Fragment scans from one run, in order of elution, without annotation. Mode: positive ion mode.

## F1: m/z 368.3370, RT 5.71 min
307.2601|1.00;308.2675|1.00;308.2992|0.98;366.1428|0.77;106.0876|0.70;225.2280|0.50;270.2361|0.46;228.1105|0.45;249.1462|0.39;253.2583|0.39;287.0940|0.39;129.0668|0.38;151.1519|0.38;249.2215|0.38;189.1090|0.36;229.2139|0.36;239.2422|0.36;277.2245|0.36;315.1203|0.36;265.2491|0.34;304.2399|0.34;322.1863|0.34

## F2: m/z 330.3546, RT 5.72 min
149.0599|1.00;163.0753|0.26;105.0335|0.14;150.0609|0.14;119.0486|0.12;149.0251|0.09;164.0765|0.07;120.0495|0.05;119.0869|0.05;151.1091|0.05;282.0834|0.04;238.1396|0.04;268.2609|0.04;203.1283|0.04

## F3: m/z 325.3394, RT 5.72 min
285.2801|1.00;303.2850|0.76;281.3003|0.67;141.1017|0.66;282.2940|0.54;297.2959|0.44;223.2078|0.43;120.9106|0.30;286.2828|0.29;307.2242|0.29;101.0600|0.27;161.1024|0.27;109.0756|0.26;187.1158|0.26;207.1377|0.26;232.1430|0.26;98.0823|0.24;112.0987|0.24;125.1006|0.24;273.1890|0.24;310.3092|0.24;323.1864|0.24

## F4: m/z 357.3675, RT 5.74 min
296.2941|1.00;163.0761|0.30;297.2957|0.21;105.0330|0.12;245.2226|0.05

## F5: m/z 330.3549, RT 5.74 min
149.0593|1.00;105.0315|0.30;119.0507|0.26;150.0586|0.25;163.0729|0.18;91.0536|0.18;104.8544|0.18;141.1263|0.16;282.1066|0.16;293.2100|0.16;301.2234|0.16;107.0831|0.15;278.2138|0.14;136.1101|0.14;140.1149|0.14;153.0915|0.14;287.1950|0.14;106.0425|0.13;187.1076|0.13;217.2001|0.13;245.0448|0.13;297.2924|0.13

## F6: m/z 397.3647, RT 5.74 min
296.2951|1.00;297.2978|0.17;239.1472|0.06;149.0183|0.05;290.1913|0.05;395.3421|0.05;280.7292|0.04;116.0695|0.04;127.0733|0.04;273.2546|0.04

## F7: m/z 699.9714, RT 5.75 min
227.1999|1.00;697.4550|0.56;698.4503|0.53;697.9517|0.37;689.4403|0.25;688.9476|0.18;689.9307|0.17;691.4182|0.16;329.1502|0.15;228.2061|0.14;345.1832|0.14;363.1443|0.14;133.0847|0.14;481.2651|0.14;337.1062|0.13;635.1048|0.12;680.3969|0.12;660.4037|0.11;663.4625|0.11;690.4601|0.11;163.0712|0.10;278.9133|0.10

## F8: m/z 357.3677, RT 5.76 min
296.2953|1.00;163.0750|0.29;297.3011|0.16;105.0336|0.12;149.1323|0.05;355.3756|0.05;201.1213|0.04;245.2252|0.04

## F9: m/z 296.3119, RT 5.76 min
257.2469|1.00;98.9841|0.20;165.1651|0.20;154.0943|0.20;258.2491|0.19;111.1178|0.18;268.3080|0.18;123.1153|0.17;239.2364|0.17;196.1700|0.17;263.1936|0.16;187.1700|0.15;233.1496|0.15;254.2812|0.15;276.1675|0.15;251.2074|0.13;294.2089|0.13;275.2535|0.11

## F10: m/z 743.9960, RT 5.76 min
227.1998|1.00;421.3369|0.96;741.9783|0.63;741.4764|0.57;742.4799|0.39;228.2068|0.35;422.3409|0.23;318.2758|0.23;183.1722|0.16;133.0850|0.15;725.3850|0.14;733.4629|0.13;735.4502|0.13;565.2549|0.11;401.0589|0.11;727.3879|0.11;525.2784|0.11;733.9648|0.11;375.2266|0.10;296.2935|0.10;375.1943|0.10;119.0529|0.09

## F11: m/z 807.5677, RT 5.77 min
227.2006|1.00;228.2042|0.22;798.9979|0.19;133.0880|0.15;519.2875|0.15;801.4928|0.14;399.3566|0.14;636.3712|0.14;177.1132|0.13;137.0605|0.12;296.2905|0.12;525.3078|0.12;799.5211|0.11;805.3878|0.11;296.1416|0.10;567.3840|0.10;203.1111|0.10;789.4753|0.10;319.2665|0.09;518.2731|0.09;805.4646|0.09;175.1118|0.09

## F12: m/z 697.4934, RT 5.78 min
227.1995|1.00;688.9377|0.43;689.4360|0.27;228.2047|0.26;691.4132|0.19;177.1083|0.17;692.1347|0.16;527.2920|0.16;185.0816|0.15;692.4120|0.15;209.1309|0.14;589.0253|0.14;155.0716|0.14;203.1735|0.14;331.1913|0.14;349.1872|0.14;383.1180|0.14;694.4941|0.14;695.0748|0.14;695.4982|0.14;211.0876|0.13;360.3234|0.13

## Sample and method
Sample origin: Homo sapiens
Instrument: maXis
Material: skin swab
Project: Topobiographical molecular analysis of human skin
